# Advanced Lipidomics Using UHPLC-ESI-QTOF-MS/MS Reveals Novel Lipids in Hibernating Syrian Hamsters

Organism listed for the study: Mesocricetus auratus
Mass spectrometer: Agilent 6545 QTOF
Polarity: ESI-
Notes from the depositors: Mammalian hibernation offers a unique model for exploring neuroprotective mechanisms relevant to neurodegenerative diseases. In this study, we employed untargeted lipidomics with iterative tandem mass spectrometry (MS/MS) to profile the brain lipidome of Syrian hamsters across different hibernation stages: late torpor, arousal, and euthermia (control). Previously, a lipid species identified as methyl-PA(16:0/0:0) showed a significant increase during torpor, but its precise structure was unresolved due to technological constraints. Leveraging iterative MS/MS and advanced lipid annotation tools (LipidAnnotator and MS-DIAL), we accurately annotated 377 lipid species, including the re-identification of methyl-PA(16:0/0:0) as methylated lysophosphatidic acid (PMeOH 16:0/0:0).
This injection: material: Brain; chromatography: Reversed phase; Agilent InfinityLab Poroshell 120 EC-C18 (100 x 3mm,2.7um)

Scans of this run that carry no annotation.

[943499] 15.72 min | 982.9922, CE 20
High: 61.9889 | Mid: 143.0180; 143.9923; 594.0208; 807.9896; 808.9929; 982.9880 | Low: 59.0125; 141.0178; 157.0125; 451.7066; 577.5450; 667.4826; 706.2917; 736.9298; 806.9875; 879.0412; 895.0098

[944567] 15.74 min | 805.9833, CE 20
High: 805.9828 | Mid: 141.0151 | Low: 59.0136; 112.9826; 164.9216; 167.0122; 178.0568; 269.7200; 415.1016; 418.8340; 537.0430; 540.9720; 561.6139; 593.2759; 606.3274; 619.9602; 682.7504; 769.7377

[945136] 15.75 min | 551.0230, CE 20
High: 141.0159 | Mid: 59.0131; 183.0042; 223.0189; 265.0081; 304.9971; 305.0225; 347.0100 | Low: 61.9313; 61.9876; 113.0208; 143.0347; 143.9880; 181.0092; 255.2247; 348.0088; 387.2173; 546.6123

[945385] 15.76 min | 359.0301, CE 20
High: 59.0133; 113.0218; 141.0164 | Mid: 82.0900; 195.0489; 277.1820 | Low: 80.9886; 83.0119; 141.1458; 146.0804; 218.1151; 228.1852; 238.2203; 238.8418; 240.7310; 255.2301; 299.1642; 331.0475

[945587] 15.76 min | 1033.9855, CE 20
High: 112.9856 | Mid: 68.9953 | Low: 61.9877; 1033.9803

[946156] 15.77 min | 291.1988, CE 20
High: 291.1980 | Mid: 79.9568 | Low: 61.0383; 80.9667; 82.0145; 199.0729; 256.9431; 272.9142

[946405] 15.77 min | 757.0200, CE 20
High: 347.0101; 429.0123; 511.0175 | Mid: 61.9883; 94.0650; 116.9750; 237.1318; 306.9945; 347.0428; 430.0177; 440.9187; 471.0043; 473.4024; 592.9968; 593.0222; 656.9712; 674.9890; 739.9426

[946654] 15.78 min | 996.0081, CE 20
High: 357.9316; 469.9457; 581.9586 | Mid: 379.9334; 481.9650; 565.9623; 603.9622; 666.0027; 693.9689; 805.9857; 827.9887 | Low: 61.9861; 76.0320; 375.6867; 523.9575; 600.9980; 615.4803; 789.9859

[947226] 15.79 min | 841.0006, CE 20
High: 512.9910; 594.9926; 676.9936 | Mid: 221.1053; 295.9771; 307.9878; 591.1962; 676.9523; 677.0328; 758.9990 | Low: 141.0143; 430.9899; 553.0068; 571.6147; 595.2247; 658.9472; 675.0458; 794.6290

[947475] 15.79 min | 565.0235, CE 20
High: 319.0159 | Mid: 141.0179; 143.0222; 183.0055; 237.0098; 265.0101; 347.0496; 401.0210; 520.3367 | Low: 88.0930; 277.0056; 317.0363; 347.0097; 359.7416; 389.4767; 521.1698; 543.0760; 558.8835

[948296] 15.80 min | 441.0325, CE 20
High: 141.0164 | Mid: 59.0133; 277.0274; 297.9476 | Low: 50.0200; 113.0266; 123.0827; 181.1071; 183.0046; 195.0199; 223.0178; 264.7553; 277.1772; 280.7776; 302.0764; 352.8020; 395.1485; 406.0755

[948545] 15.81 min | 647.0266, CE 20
High: 141.0170; 347.0091 | Mid: 137.0238; 195.8749; 258.9699; 265.0044; 304.9947; 318.9818; 319.0139; 347.0464; 401.0141; 407.0560; 450.4598; 462.8456; 483.0156; 550.9320; 607.7259 | Low: 183.0055

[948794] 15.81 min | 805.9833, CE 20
High: 805.9840 | Mid: 141.0141 | Low: 97.0234; 116.9728; 119.9491; 180.0891; 282.9396; 457.4339; 477.8956; 498.9758; 523.6248; 598.2123; 599.9389; 641.9296; 642.9252; 676.0031; 708.9203; 797.6495

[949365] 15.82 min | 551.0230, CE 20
High: 141.0172 | Mid: 183.0042; 223.0205; 304.9997; 305.0177; 347.0097 | Low: 61.9888; 99.0442; 105.1304; 223.0594; 265.0096; 324.2595; 324.8863; 430.9752; 438.3212; 439.3405; 462.6539; 494.2840

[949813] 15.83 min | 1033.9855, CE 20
High: 112.9851 | Low: 68.9953

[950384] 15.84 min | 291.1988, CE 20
High: 291.1996 | Mid: 79.9568; 80.9637 | Low: 59.0124; 83.0101; 127.9882; 147.0059; 148.0711; 150.0636; 214.9701

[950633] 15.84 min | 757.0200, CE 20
High: 347.0116; 511.0159 | Mid: 156.8561; 183.0020; 223.0177; 388.9986; 429.0115; 471.0004; 593.0094; 620.5118; 725.7466 | Low: 49.9697; 141.0178; 333.8167; 420.4287; 451.9060; 480.3372; 503.1606

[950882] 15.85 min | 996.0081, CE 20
High: 357.9305; 581.9584; 805.9830 | Mid: 143.9892; 341.9344; 379.9330; 469.9437; 481.9622; 593.9742; 603.9556; 693.9674; 705.9810 | Low: 355.1143; 503.9716; 604.9587; 727.9893; 789.9920; 797.1873

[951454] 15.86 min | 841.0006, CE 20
High: 512.9891; 594.9922; 676.9969 | Mid: 130.9424; 141.0178; 348.9810; 350.0018; 615.0338; 759.0026; 762.0052; 840.9910 | Low: 430.9825; 432.0003; 466.0733; 505.0331; 513.9885; 678.0286; 808.8730

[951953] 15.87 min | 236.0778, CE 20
High: 132.0464 | Mid: 48.9738; 57.9766; 79.9389; 83.9899; 114.0374; 188.1087; 192.1142; 198.9548 | Low: 89.9091; 94.0312; 130.0506; 168.9505

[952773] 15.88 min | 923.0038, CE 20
High: 594.9885; 676.9954; 759.0000 | Mid: 59.0131; 143.9879; 188.0515; 247.7905; 248.8748; 259.9709; 311.0879; 414.4081; 421.4339; 430.9840; 595.0214; 677.0258; 840.9749; 841.0010; 841.0410

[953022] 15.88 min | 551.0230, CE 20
High: 141.0150 | Mid: 183.0018; 223.0191; 265.0067; 305.0146; 305.2135; 347.0079 | Low: 59.0141; 170.9816; 184.0041; 197.1204; 269.2466; 294.9975; 305.0604; 317.0237; 355.1555; 387.2170; 487.3770

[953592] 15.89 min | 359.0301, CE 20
High: 59.0134; 141.0159 | Mid: 113.0211; 195.0246; 277.1842 | Low: 61.9888; 83.0121; 96.0434; 260.9173; 304.1574; 326.8748

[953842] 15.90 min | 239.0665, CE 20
High: 239.0664 | Mid: 101.8520; 209.2062; 223.0263 | Low: 50.0050; 71.9197; 88.9823; 121.0289; 193.0696; 195.0791; 200.9506

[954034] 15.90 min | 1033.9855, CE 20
High: 112.9854 | Low: 68.9954; 141.0137; 143.9922; 1033.9861

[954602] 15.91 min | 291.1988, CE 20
High: 79.9571; 291.1975 | Mid: 61.9888 | Low: 64.9678; 143.0180; 165.0887; 173.7889; 241.2375; 251.1253

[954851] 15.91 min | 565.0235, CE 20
High: 141.0174; 183.0061; 319.0156 | Mid: 59.0156; 118.9883; 155.0117; 237.0114; 305.0385; 347.0110; 480.8780; 483.0827 | Low: 236.8549; 237.9617; 308.0363; 316.0406; 319.0997; 423.7417; 459.5568

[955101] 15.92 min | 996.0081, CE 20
High: 469.9459; 581.9574; 805.9838 | Mid: 143.9907; 357.9327; 369.9544; 379.9326; 603.9583; 617.2560; 693.9713; 827.9853 | Low: 160.9181; 189.1109; 582.9525; 593.9874; 832.2365; 845.7740; 977.3486

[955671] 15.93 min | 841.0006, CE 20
High: 594.9919; 676.9958; 758.9935 | Mid: 59.0157; 259.7639; 300.2731; 306.9883; 322.0989; 345.6628; 347.0103; 430.9864; 471.0001; 493.3471; 512.9781; 616.5043; 675.0095; 741.6223; 749.4061

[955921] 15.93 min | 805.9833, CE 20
High: 805.9828 | Mid: 793.6249 | Low: 82.9296; 131.1406; 132.0056; 262.8363; 283.2670; 463.4737; 478.1967; 512.9828; 521.3674; 523.0416; 625.2410; 693.9739; 698.9038; 753.7789; 763.3497; 785.9715

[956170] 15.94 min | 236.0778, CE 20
High: 48.9749; 79.9398; 132.0475 | Mid: 123.0294; 180.0186 | Low: 63.9463; 70.8805; 87.9756; 102.0360; 111.0184; 114.0448

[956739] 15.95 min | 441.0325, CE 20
High: 141.0160 | Mid: 59.0134 | Low: 67.9564; 84.0537; 112.9860; 113.0193; 125.0917; 141.0528; 169.8490; 183.0396; 196.0258; 200.9458; 223.0149; 277.0285; 277.0531; 277.1848; 340.2019; 391.8186

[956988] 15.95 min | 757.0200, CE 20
High: 347.0092; 511.0164 | Mid: 61.9861; 141.0150; 183.0016; 264.9816; 265.0072; 389.0037; 429.0137; 429.0443; 592.9979; 628.9329; 702.6371; 724.9706 | Low: 64.0717; 243.1629; 379.2042; 511.9211

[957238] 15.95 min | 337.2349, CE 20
High: 255.2309 | Mid: 59.0154; 96.9589; 256.2362 | Low: 50.0078; 122.9735; 158.8351; 173.0449; 179.0321; 192.9003; 219.0604; 255.8303; 272.1467; 278.1980; 293.1741; 313.0395; 314.0671

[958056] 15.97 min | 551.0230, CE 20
High: 141.0163 | Mid: 183.0033; 223.0191; 265.0067; 305.0012; 305.0206; 347.0104; 387.0014 | Low: 212.0574; 304.9398; 305.2179; 306.0027; 347.0685; 387.0801; 462.8903; 504.5880; 506.3123; 540.5830

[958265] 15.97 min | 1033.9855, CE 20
High: 112.9854 | Low: 68.9953; 141.0140; 1033.9838

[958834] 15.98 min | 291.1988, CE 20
High: 291.1989 | Mid: 79.9568 | Low: 59.0131; 64.9424; 101.0031; 110.0940; 119.0736; 154.1176; 194.0433; 235.1212; 248.1354

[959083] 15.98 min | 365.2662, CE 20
High: 283.2639 | Mid: 59.0149; 118.9686 | Low: 94.8690; 141.0137; 180.1059; 188.0277; 200.9566; 250.9903; 293.2812; 338.7484; 358.3083; 365.2704

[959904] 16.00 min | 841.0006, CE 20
High: 141.0176; 512.9886; 594.9906; 676.9951 | Mid: 171.0467; 246.0871; 312.9111; 395.1553; 430.9839; 544.5262; 612.0769; 665.2119; 716.9087; 758.9965; 788.3367 | Low: 343.7678; 470.9925; 655.1419

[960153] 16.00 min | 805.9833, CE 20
High: 805.9823 | Mid: 59.0153; 61.9891; 141.0178; 143.9919; 500.9570; 596.3018; 601.8724; 684.0953; 804.3939 | Low: 68.8817; 176.9874; 179.0738; 284.1515; 351.2307; 547.9617; 658.4280; 801.3214

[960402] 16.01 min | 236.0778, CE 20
High: 48.9742; 63.9618; 132.0486 | Mid: 46.9952; 47.9687; 57.9766; 79.9406; 94.0355; 100.0759; 112.0755; 114.0374; 126.1237; 153.0152; 153.0410; 192.0275; 207.7560; 218.1525; 224.8064

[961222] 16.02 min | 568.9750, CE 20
High: 59.0149; 240.9629; 322.9660 | Mid: 44.9991; 116.9721; 141.0153; 155.0119; 158.9609; 253.0697; 283.2610; 290.7585; 295.1529; 305.2190; 306.9943; 346.6543; 387.0237; 404.9203; 466.0282

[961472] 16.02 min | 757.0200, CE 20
High: 347.0107; 429.0109; 511.0167 | Mid: 59.0132; 141.0178; 183.0061; 265.0095; 296.6904; 298.9198; 305.0006; 306.9922; 404.8713; 456.1563; 460.7096; 463.8629; 471.0005; 592.9869 | Low: 328.0311

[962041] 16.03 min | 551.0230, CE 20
High: 141.0166 | Mid: 183.0061; 223.0192; 305.0213; 347.0093 | Low: 112.8714; 211.2466; 223.0910; 265.0040; 265.0410; 265.7232; 284.9562; 286.9892; 305.0026; 333.7689; 347.0476; 484.3923; 512.8337

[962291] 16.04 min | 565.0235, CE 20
High: 141.0158; 265.0088; 319.0135 | Mid: 41.9994; 59.0136; 183.0053; 236.9229; 236.9549; 237.0139; 237.0715; 279.0331; 302.9104; 303.1642; 319.0498; 357.0506; 389.4082; 398.6651; 401.0221

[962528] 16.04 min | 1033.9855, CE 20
High: 112.9853 | Mid: 68.9951 | Low: 1033.9849

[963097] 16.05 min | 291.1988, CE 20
High: 79.9578; 291.1995 | Low: 85.1201; 126.9992; 134.0344; 136.0542; 142.8760; 166.1378; 209.9355; 267.3064

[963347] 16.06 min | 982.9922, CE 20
High: 61.9886; 807.9915; 808.9926 | Mid: 53.9376; 116.9728; 141.0151; 377.8178; 805.9824; 811.4661; 847.2888; 895.0293 | Low: 198.0159; 325.0869; 328.0006; 818.9367; 818.9963; 862.9396; 884.9647

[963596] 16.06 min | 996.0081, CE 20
High: 581.9559 | Mid: 245.9178; 357.9322; 379.9311; 469.9439; 481.9629; 603.9587; 693.9725; 789.9792; 805.9892 | Low: 111.0069; 153.0453; 229.0308; 365.2659; 391.8477; 524.5956; 565.9559; 582.9526

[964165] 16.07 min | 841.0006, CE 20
High: 594.9912; 676.9952 | Mid: 430.9897; 512.9910; 737.0052; 758.9946 | Low: 323.2536; 388.7777; 429.0152; 552.9986; 554.1121; 593.8776; 595.9957; 656.8683; 676.9077; 677.2591; 700.9944; 825.1116

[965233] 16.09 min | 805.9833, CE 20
High: 805.9829 | Low: 116.9686; 141.0178; 196.2486; 223.0177; 283.9772; 329.0905; 369.1280; 389.2986; 532.9922; 543.9391; 556.3394; 604.3217; 639.5196; 709.5216; 724.9514; 738.9218; 791.4561

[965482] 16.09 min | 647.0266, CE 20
High: 319.0135 | Mid: 113.0196; 141.0167; 223.0219; 238.0155; 254.3150; 265.0077; 279.0044; 285.0965; 298.8117; 306.9951; 347.0104; 401.0208; 401.2366; 401.9957; 449.0075; 467.0415; 483.0211

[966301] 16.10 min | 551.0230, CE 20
High: 141.0161 | Mid: 100.9999; 183.0055; 223.0183; 265.0061; 305.0000; 305.0199; 347.0108 | Low: 131.0332; 181.0101; 205.9766; 301.0201; 305.2155; 345.0124; 386.9447; 386.9676; 387.1688; 390.2871

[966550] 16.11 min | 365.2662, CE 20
High: 283.2638 | Low: 80.0523; 116.9725; 118.9656; 143.8708; 189.0720; 200.9548; 208.9748; 234.7958; 249.2878; 265.1453; 271.2744; 275.7332; 303.1763; 311.3740

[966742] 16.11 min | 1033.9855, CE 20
High: 112.9852 | Low: 68.9966; 1033.9854

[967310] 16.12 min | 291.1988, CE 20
High: 291.1988 | Mid: 61.9889; 79.9572 | Low: 80.9635; 113.0191; 140.8692; 172.0432; 173.9355; 179.8744; 192.1335; 209.0802; 220.1000; 221.1532; 248.7656; 273.8733

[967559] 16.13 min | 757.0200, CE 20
High: 141.0152; 347.0100; 429.0114; 511.0118 | Mid: 94.9228; 265.0056; 304.8849; 471.0046; 472.0129; 493.0480; 543.6097; 550.0216; 552.5994; 582.5837; 585.6483; 593.0109; 632.9895; 674.8362

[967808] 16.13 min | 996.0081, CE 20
High: 357.9301; 469.9441; 581.9556; 603.9597; 805.9761 | Mid: 53.9863; 139.1790; 379.9335; 503.9560; 565.9606; 593.9786; 693.9659; 705.9855; 727.9802; 928.4688 | Low: 330.9722; 348.2279; 666.9973

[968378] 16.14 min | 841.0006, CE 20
High: 512.9899; 594.9901; 676.9967 | Mid: 141.0179; 279.8621; 307.0000; 430.9351; 430.9894; 431.9926; 471.0046; 511.0166; 553.0032; 595.9991; 617.0137; 622.6458; 627.4589; 676.8979; 758.9973

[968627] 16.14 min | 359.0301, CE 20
High: 59.0132; 141.0166 | Mid: 83.0102; 99.0050; 112.9788; 113.0223; 141.0545; 206.2317; 277.1817 | Low: 48.9518; 50.8988; 79.9599; 83.1141; 101.9342; 198.0183; 199.8493; 225.7853; 342.0503
